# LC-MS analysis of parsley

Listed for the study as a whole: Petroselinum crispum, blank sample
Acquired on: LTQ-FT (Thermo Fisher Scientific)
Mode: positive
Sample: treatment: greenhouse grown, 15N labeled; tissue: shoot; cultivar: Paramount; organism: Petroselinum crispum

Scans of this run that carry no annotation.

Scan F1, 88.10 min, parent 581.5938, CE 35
225.2548:57 249.0359:54 269.1273:244 287.2335:597 313.2183:257 341.3076:999 364.7789:53 393.2110:153 411.1835:698 435.2590:68 439.4141:310 465.1381:133 483.1529:264 521.2610:84 522.9370:53 537.3046:60 563.1892:277 564.3095:75

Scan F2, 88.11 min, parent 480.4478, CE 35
180.1715:165 206.9805:207 240.9651:184 307.3071:394 338.8232:436 350.3299:220 366.3587:221 375.2667:229 385.0080:360 412.0879:263 415.9723:165 417.1122:204 420.3990:292 422.1484:680 445.4710:198 462.3416:999 463.3355:340 465.1346:312

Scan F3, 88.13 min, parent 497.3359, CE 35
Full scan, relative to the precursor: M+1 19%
184.9780:258 479.2803:999

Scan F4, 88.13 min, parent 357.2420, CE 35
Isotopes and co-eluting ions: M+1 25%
149.0826:86 151.1734:154 161.1534:58 175.0694:70 191.0897:487 205.1424:142 207.1748:73 241.0820:97 257.1630:339 259.1904:462 273.2467:233 287.3424:91 297.2472:70 301.1696:126 315.2958:74 321.3051:67 339.3947:999 340.2930:56

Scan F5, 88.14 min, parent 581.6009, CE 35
269.2065:143 287.2496:911 313.3002:241 341.2017:999 379.3192:75 393.3645:180 411.1361:767 423.1886:76 439.1662:331 465.1271:166 481.4617:169 483.1931:369 500.9319:74 507.4120:115 535.2662:141 537.3452:77 563.0980:484 563.8509:122

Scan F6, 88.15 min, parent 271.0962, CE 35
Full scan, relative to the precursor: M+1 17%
203.0164:542 203.9776:999

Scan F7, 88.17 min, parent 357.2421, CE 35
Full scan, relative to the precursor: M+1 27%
149.0777:77 151.0228:152 161.0205:73 177.1808:52 191.1108:483 201.1834:53 203.1720:56 204.9523:152 221.1829:91 241.1942:137 257.2435:273 259.1889:645 273.0980:258 275.2101:66 283.2024:58 287.1070:68 301.1974:62 339.3760:999

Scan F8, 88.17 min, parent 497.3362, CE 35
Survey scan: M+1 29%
185.0231:308 479.3483:999

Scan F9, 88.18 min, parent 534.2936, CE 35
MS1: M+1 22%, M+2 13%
165.1220:166 176.9637:103 206.9361:149 209.0165:281 220.9019:140 237.1415:633 253.0068:127 265.0450:165 281.0259:407 296.8341:181 309.1431:225 324.9116:117 384.7273:55 424.7343:338 426.9464:999 498.3555:54 499.0594:143 516.0719:143

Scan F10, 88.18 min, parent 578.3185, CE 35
177.0032:372 208.9485:231 220.9655:761 237.1683:907 252.7474:411 264.8472:719 309.0720:271 324.7780:190 352.3310:192 381.0928:212 469.1539:284 470.9567:802 518.2396:387 519.3766:174 559.5984:340 560.2455:510 560.9642:999 569.3151:289

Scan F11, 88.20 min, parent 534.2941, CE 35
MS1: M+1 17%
165.0551:163 177.0910:96 207.0231:190 208.9838:289 220.8997:192 236.9681:614 252.9367:113 264.9187:210 280.9344:191 296.9005:120 309.0453:216 324.9860:155 384.8186:85 426.1656:85 427.0140:999 498.7511:182 516.1763:88 516.9764:76

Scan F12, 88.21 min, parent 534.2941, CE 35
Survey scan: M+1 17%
165.0044:146 207.0412:143 208.8949:305 209.9652:175 221.1977:134 237.0594:328 238.0898:364 253.0180:140 266.0220:142 281.0933:142 282.0508:312 296.9213:122 425.8385:165 426.7516:321 427.8943:999 475.4431:149 516.8001:122 517.4183:234

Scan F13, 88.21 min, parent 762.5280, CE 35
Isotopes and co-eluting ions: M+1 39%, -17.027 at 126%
235.0136:345 237.0660:227 347.2917:285 356.3126:307 453.3080:284 464.8704:444 513.3828:686 523.4174:329 527.9336:185 551.4168:750 573.9438:195 672.1425:293 680.6581:208 702.3669:205 709.0958:555 724.0235:205 744.3607:301 745.5340:999

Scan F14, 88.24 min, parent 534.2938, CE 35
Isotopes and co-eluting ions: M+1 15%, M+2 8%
164.8729:299 165.9171:165 208.9766:248 209.9770:300 222.0366:137 237.0414:406 238.1681:445 254.1261:142 265.8559:174 280.9255:305 282.0903:276 310.0167:147 385.8046:140 424.8672:223 425.9440:308 427.1884:734 427.9214:999 517.1491:390

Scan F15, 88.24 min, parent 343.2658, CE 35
255.1358:42 296.8976:56 301.3524:59 307.1285:110 315.2614:54 325.2446:999

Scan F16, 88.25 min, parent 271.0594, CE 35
203.0459:999

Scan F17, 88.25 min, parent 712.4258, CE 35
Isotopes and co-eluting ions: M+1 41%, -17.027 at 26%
283.0566:121 329.2224:158 406.9698:160 445.2551:114 515.3740:260 516.3361:999 533.2679:121 579.3716:143 599.7275:131 600.6221:536 601.5081:469 617.4606:104 629.5007:100 635.4958:146 653.6908:261 669.3140:97 681.4213:138 695.4382:220

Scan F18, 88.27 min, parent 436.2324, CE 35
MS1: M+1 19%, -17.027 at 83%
147.1191:131 161.0712:57 169.0898:48 175.1109:66 212.9180:57 272.8004:52 275.1284:88 333.1414:50 351.9470:323 373.6712:56 376.1383:90 390.2120:200 392.3680:81 393.2096:70 401.4826:87 406.2582:109 418.0609:999 419.0265:756

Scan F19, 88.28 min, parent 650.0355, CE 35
190.9797:232 223.0997:243 340.0482:245 383.1819:334 461.4806:270 466.4174:323 517.4234:351 536.6058:233 546.6476:323 547.4360:709 562.4128:238 575.4668:281 589.2675:448 593.1363:230 605.7385:360 631.3984:999 632.4490:499 635.0678:308

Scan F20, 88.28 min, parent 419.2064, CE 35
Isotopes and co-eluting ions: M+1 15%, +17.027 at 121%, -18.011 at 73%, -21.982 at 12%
143.0289:77 150.9750:145 158.8972:77 199.1720:78 231.0468:324 259.2821:96 261.1731:83 267.0216:120 321.1453:85 335.0437:472 345.2291:303 357.2112:110 361.2258:262 369.7729:150 373.1866:250 377.3272:149 387.2332:190 401.3402:999

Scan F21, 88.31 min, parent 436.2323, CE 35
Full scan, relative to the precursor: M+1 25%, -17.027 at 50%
159.8564:62 181.9153:80 223.0265:149 226.2417:109 237.1957:75 292.8849:66 334.1402:86 338.1327:118 347.2186:67 352.3361:106 363.4476:67 376.2791:61 390.2207:75 391.3716:67 393.1378:84 401.2808:221 417.3868:225 419.2507:999

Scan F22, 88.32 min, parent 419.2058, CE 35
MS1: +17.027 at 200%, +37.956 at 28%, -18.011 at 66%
150.9305:350 169.1523:263 231.0554:936 270.9983:191 285.0842:233 291.2629:147 331.1274:508 333.3203:148 335.0408:142 345.2710:279 351.0770:175 359.3824:172 361.0992:226 377.2571:312 383.4716:296 389.2153:295 400.7063:335 401.4094:999

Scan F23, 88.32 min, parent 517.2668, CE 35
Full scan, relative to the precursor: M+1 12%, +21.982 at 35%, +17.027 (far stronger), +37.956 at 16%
208.8501:184 211.2008:231 255.0143:400 265.1332:216 271.2031:339 317.1509:165 329.0720:760 357.0394:191 373.7020:225 389.3362:232 403.2133:222 417.4916:252 425.3122:357 443.3936:824 457.1976:171 484.5285:233 498.8188:915 499.5170:999

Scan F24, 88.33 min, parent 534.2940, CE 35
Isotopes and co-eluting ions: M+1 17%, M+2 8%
165.0908:132 166.0752:123 167.0969:119 209.0393:198 211.0567:120 237.1050:189 239.0712:584 265.1610:242 267.1116:124 282.0009:175 282.9794:316 310.2855:118 426.1725:270 426.9656:613 428.0983:366 428.9433:999 500.7911:159 518.5035:139

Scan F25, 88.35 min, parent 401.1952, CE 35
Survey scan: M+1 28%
141.0386:337 154.9837:525 167.1205:262 169.0700:338 196.9091:247 211.1491:401 215.1935:259 225.1741:314 243.1779:328 255.2315:227 283.1556:305 311.3857:231 313.2471:603 317.1681:625 331.1204:461 339.2809:390 355.2535:421 383.1105:999

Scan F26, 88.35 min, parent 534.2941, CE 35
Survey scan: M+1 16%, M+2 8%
165.0006:170 166.9806:160 178.9634:137 208.9575:240 209.8718:214 210.9564:231 220.9099:143 223.0252:164 238.1806:206 239.1801:623 282.1862:168 282.9904:291 308.9823:185 311.0244:140 426.8141:786 427.9636:267 428.9507:999 518.2947:158

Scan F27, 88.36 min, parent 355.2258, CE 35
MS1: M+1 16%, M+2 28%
149.1313:64 191.1896:72 213.2032:61 216.9878:90 239.1564:63 253.0786:83 255.2234:68 257.2159:271 267.1067:251 299.2150:94 313.0412:153 314.1261:579 323.0198:101 327.3658:90 331.0552:69 331.9598:86 337.2212:999 338.2230:56

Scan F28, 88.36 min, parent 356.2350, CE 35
187.1443:96 189.1115:72 191.1407:177 205.1450:93 243.2567:59 256.1888:91 258.0774:342 274.1666:44 296.2917:87 300.2250:90 315.2921:41 323.3262:52 338.2812:999

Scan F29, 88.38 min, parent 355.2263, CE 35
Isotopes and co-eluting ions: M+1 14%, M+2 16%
149.1215:118 203.0547:77 213.2167:51 257.2515:209 267.1000:202 281.1801:73 284.7661:47 295.2666:54 313.1955:277 314.2150:302 319.0968:72 323.1251:53 325.1919:46 326.2784:148 327.2505:100 330.8911:83 332.0638:68 337.1720:999

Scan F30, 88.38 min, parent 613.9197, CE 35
297.3091:616 321.1205:231 353.3455:369 363.3151:355 389.4349:483 401.4002:432 423.0921:471 439.4711:396 454.5416:372 509.4460:262 518.6262:263 525.1152:272 545.6987:462 553.2720:427 568.5288:224 595.2374:999 596.3051:587 597.2012:459

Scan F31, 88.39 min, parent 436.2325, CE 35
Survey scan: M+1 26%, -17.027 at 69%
234.9447:122 270.9879:91 281.0204:115 291.3564:157 307.1215:148 320.9963:95 349.3206:147 362.4394:127 375.1628:103 377.3723:270 379.3111:230 391.1862:126 396.2071:95 401.1186:90 405.4311:111 419.2359:999 420.1089:393 421.2079:103

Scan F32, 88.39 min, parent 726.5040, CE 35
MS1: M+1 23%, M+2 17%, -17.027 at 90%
327.2778:345 342.2834:195 411.1871:182 458.3778:230 460.0363:475 513.6652:396 531.4099:840 566.0662:191 593.9704:187 599.2137:760 599.8742:277 615.2983:167 616.7184:211 654.4411:343 683.3841:318 696.1813:211 710.3317:999 711.2545:879

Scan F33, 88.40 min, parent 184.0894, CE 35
100.0319:42 130.0438:94 148.0675:521 166.0431:999 169.1396:67

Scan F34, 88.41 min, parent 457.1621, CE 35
151.0480:129 187.1613:124 197.1530:146 199.1616:162 201.1360:237 204.9867:165 215.1723:242 269.2245:231 289.2682:115 311.2988:114 325.3659:149 368.3452:121 383.8329:127 393.3114:128 411.1648:159 421.2898:304 438.3567:558 439.3178:999

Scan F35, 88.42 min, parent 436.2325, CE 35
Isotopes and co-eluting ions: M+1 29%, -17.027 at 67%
193.0716:82 303.3276:81 319.3969:98 323.3114:53 334.3147:57 343.0619:79 349.2609:85 361.0814:57 377.2034:316 379.1985:408 389.3234:57 391.4221:86 401.2502:273 402.1812:68 405.2497:189 409.0693:65 419.1043:999 420.1339:156

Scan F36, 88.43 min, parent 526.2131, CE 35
177.8468:141 223.0938:160 235.1450:150 288.3255:209 295.0353:224 351.3449:152 354.3169:172 394.4670:356 406.2950:285 425.2612:188 450.3827:172 477.1959:461 480.7325:226 490.9703:225 495.0213:163 507.0327:191 508.5331:999 509.1959:480

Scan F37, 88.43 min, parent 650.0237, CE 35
275.1438:235 327.2873:215 374.2708:197 409.4097:188 413.4347:227 415.1130:243 434.2119:226 461.4426:244 463.3485:219 480.5665:314 537.4693:300 561.0683:393 573.2004:200 588.8615:301 593.3064:368 594.2927:255 606.2572:247 631.4258:999

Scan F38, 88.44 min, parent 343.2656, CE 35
307.2870:73 325.1922:999

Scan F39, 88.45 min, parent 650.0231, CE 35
237.2430:252 269.1379:282 271.1143:247 312.2089:155 337.2162:145 373.9396:128 392.0827:212 442.7012:152 561.4267:283 574.3057:149 575.4491:126 589.3393:192 592.9937:486 603.5298:213 605.4276:174 624.3633:268 631.3937:999 632.5425:248

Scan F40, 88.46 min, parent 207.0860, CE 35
68.9091:86 88.9326:144 110.9319:113 128.9250:272 132.9985:505 145.0568:239 146.9378:263 149.0367:73 151.0039:999 161.0282:52 165.1242:57 175.0914:55 176.1589:280 176.9858:102 179.1142:95 189.0906:879 192.1387:83

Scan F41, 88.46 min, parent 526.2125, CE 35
238.1130:198 338.3382:222 342.8078:212 389.7845:233 432.3080:191 451.0739:141 465.3019:160 466.3066:206 467.2306:374 477.1660:145 480.0488:150 481.2371:137 483.0265:178 495.9003:255 497.6542:286 507.4548:836 508.3830:999 509.5450:147

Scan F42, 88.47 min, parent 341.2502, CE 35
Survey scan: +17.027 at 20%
247.2549:60 323.3042:999

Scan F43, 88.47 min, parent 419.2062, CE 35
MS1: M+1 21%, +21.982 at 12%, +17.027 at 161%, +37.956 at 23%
164.9289:206 167.0477:115 221.1043:578 229.0750:142 235.2398:198 239.9578:116 251.0584:99 254.9983:125 304.1961:107 317.8334:138 326.3605:207 345.8379:144 361.9868:167 381.9013:124 384.9187:262 387.3833:269 402.3756:999 403.2120:292

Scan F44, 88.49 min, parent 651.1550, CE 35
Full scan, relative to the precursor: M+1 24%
271.0485:999 433.0464:46 475.1846:47 519.1041:704 565.1365:56

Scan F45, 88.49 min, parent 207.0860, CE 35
68.9790:49 88.9711:213 109.0791:44 110.8761:98 128.9342:279 133.0291:496 145.0399:321 146.9038:201 149.0777:76 150.9858:968 165.0408:43 176.0512:483 177.0659:137 179.0352:158 189.0513:999 192.0894:80

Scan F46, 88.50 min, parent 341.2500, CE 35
134.9760:44 247.1407:50 299.1938:59 305.3032:62 323.1701:999

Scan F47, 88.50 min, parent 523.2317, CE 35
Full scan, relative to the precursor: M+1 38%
176.9384:87 185.0008:711 193.1469:49 329.3058:55 337.4087:574 351.0628:64 363.3209:60 371.2539:52 379.4007:61 409.3605:94 435.4009:41 441.4207:55 445.3632:71 448.4404:43 463.3973:113 505.3510:999

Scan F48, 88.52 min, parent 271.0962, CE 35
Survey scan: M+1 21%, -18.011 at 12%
202.9472:999

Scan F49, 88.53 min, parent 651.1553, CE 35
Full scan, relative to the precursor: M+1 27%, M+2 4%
271.0371:999 433.0291:54 519.0806:614 565.1003:72

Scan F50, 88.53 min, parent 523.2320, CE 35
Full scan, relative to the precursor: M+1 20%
185.0389:784 193.0053:40 279.3479:77 299.2893:89 337.2830:515 353.3613:41 361.2583:50 375.8243:72 423.4390:40 435.3193:45 449.4404:50 463.0497:134 479.4040:48 491.7670:43 504.8272:254 505.5485:999

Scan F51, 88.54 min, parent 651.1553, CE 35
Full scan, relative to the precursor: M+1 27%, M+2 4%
271.0626:999 272.0901:859 434.1455:75 475.1833:59 476.2076:51 519.1309:267 520.1581:898 565.7018:61 633.5944:100 634.3373:76

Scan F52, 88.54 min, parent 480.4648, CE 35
213.0944:171 214.1780:181 304.1746:132 322.8158:149 346.1832:154 348.0498:137 351.3764:169 357.1659:202 361.4269:142 363.0287:138 376.2105:223 393.1902:692 420.4284:320 438.4335:159 448.4119:142 453.0648:194 462.4036:999 463.4605:413

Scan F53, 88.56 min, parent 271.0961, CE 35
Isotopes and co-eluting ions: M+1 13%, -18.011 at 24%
202.9825:999

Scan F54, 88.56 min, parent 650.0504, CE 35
335.2573:135 349.3904:128 351.3561:123 433.5006:147 435.4664:152 462.5282:203 463.2516:155 473.5170:171 475.4022:174 519.2455:147 535.2694:140 575.3669:176 592.1710:121 593.4992:157 605.5692:178 617.4711:131 631.2783:999 632.2271:171

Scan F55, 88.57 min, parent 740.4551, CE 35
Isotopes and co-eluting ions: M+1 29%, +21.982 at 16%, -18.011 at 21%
300.0318:345 346.0370:380 416.3490:320 426.3116:648 469.3874:352 534.7745:306 595.2893:343 598.7201:401 650.6259:380 678.3729:468 687.3918:604 693.7692:308 694.5346:330 705.0372:814 706.1950:320 716.8981:282 721.6597:999 722.2640:345

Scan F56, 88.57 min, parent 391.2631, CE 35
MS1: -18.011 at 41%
149.0137:999 167.0207:240 171.1112:125 199.0514:74 235.2001:166 237.2115:88 259.2511:86 277.1615:73 279.1473:252 291.1097:103 307.2707:167 331.3074:79 333.1938:74 335.1827:103 345.3628:85 355.1703:110 363.3297:133 373.2643:913

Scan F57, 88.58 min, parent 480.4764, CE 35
199.1041:127 282.0859:145 321.2083:107 334.2709:97 337.2704:93 347.8294:80 359.2346:170 367.3224:105 389.0937:126 406.1942:109 417.3778:168 423.4956:88 437.3323:318 444.4771:145 448.8793:140 453.2933:133 462.2867:999 463.2073:506

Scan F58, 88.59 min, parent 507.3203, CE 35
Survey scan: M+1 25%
335.2930:95 365.2404:544 419.1474:55 445.2204:60 447.4233:83 471.3449:58 489.2445:999

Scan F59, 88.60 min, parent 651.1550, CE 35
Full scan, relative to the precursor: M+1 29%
271.0439:852 272.1650:956 404.1046:48 434.0864:41 476.1587:42 519.1425:276 520.0943:999 566.1615:63 633.3676:78 634.3209:57

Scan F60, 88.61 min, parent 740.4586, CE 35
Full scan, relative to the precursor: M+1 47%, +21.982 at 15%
260.2319:172 454.2916:155 519.5551:234 549.3171:209 550.3335:235 590.4948:414 610.3595:284 623.1347:245 626.6771:161 628.3497:229 661.4697:428 667.7619:174 682.4130:350 694.2964:149 705.4097:214 721.6797:162 722.4695:999 723.4977:245
